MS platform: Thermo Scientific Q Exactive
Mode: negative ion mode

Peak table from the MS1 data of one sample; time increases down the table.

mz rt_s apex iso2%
251.018 182 3.6e4 -
259.082 182 3.5e4 -
172.106 182 3.5e4 -
475.190 182 3.4e4 -
105.019 182 2.3e5 -
252.055 182 2.3e5 -
219.087 182 2.1e5 -
185.022 182 2.0e5 -
238.039 182 1.9e5 -
203.092 182 1.5e5 -
125.004 182 1.4e5 -
349.081 182 1.4e5 -
319.094 182 1.4e5 -
350.109 182 1.3e5 -
173.057 182 1.3e5 -
191.056 182 1.3e5 -
181.014 182 1.3e5 -
527.134 182 1.3e5 -
94.030 182 1.3e5 -
278.070 182 1.2e5 -
201.040 182 1.1e5 -
201.113 182 1.1e5 -
221.067 182 1.1e5 -
259.073 182 1.0e5 -
149.045 182 8.4e4 -
81.953 182 8.4e4 -
247.082 182 7.4e4 -
199.038 182 7.4e4 -
261.098 182 7.2e4 -
249.098 182 7.0e4 -
199.061 182 7.0e4 -
213.077 182 6.5e4 -
177.040 182 6.3e4 -
97.030 182 6.2e4 -
299.092 182 5.4e4 -
163.061 182 5.3e4 -
182.046 182 5.2e4 -
233.067 182 5.2e4 -
215.067 182 5.1e4 -
229.072 182 5.1e4 -
200.986 182 5.1e4 -
276.055 182 4.7e4 -
158.020 182 4.6e4 -
417.322 182 4.5e4 -
141.092 182 4.5e4 -
250.039 182 4.3e4 -
206.049 182 4.3e4 -
245.066 182 4.0e4 -
196.025 182 3.8e4 -
378.101 182 3.4e4 -
287.114 182 3.3e4 -
140.035 183 3.5e5 -
201.077 183 2.7e5 -
265.083 183 2.4e5 -
96.046 183 2.1e5 -
99.006 183 2.0e5 -
231.087 183 1.7e5 -
191.020 183 1.6e5 -
106.981 183 1.5e5 -
154.966 183 1.5e5 -
143.035 183 1.4e5 -
203.056 183 1.3e5 -
144.030 183 1.2e5 -
179.056 183 1.1e5 -
215.056 183 1.1e5 -
263.113 183 8.5e4 -
182.997 183 8.1e4 -
182.009 183 8.0e4 -
220.028 183 6.3e4 -
235.082 183 6.1e4 -
110.025 183 5.9e4 -
194.997 183 5.9e4 -
279.094 183 5.4e4 -
100.040 183 5.3e4 -
229.108 183 5.3e4 -
349.038 183 5.3e4 -
246.005 183 5.0e4 -
130.999 183 4.9e4 -
179.035 183 4.9e4 -
243.087 183 4.6e4 -
215.129 183 4.5e4 -
219.051 183 4.4e4 -
248.023 183 3.9e4 -
319.140 183 3.8e4 -
230.103 183 3.8e4 -
170.046 183 3.7e4 -
126.020 183 3.6e4 -
125.007 184 3.3e5 -
96.960 184 2.7e5 -
158.009 184 2.5e5 -
130.040 184 2.4e5 -
130.135 184 2.3e5 -
157.051 184 2.1e5 -
184.025 184 1.9e5 -
217.072 184 1.5e5 -
124.991 184 1.4e5 -
127.077 184 1.3e5 -
360.071 184 1.2e5 -
217.108 184 1.1e5 -
173.093 184 1.1e5 -
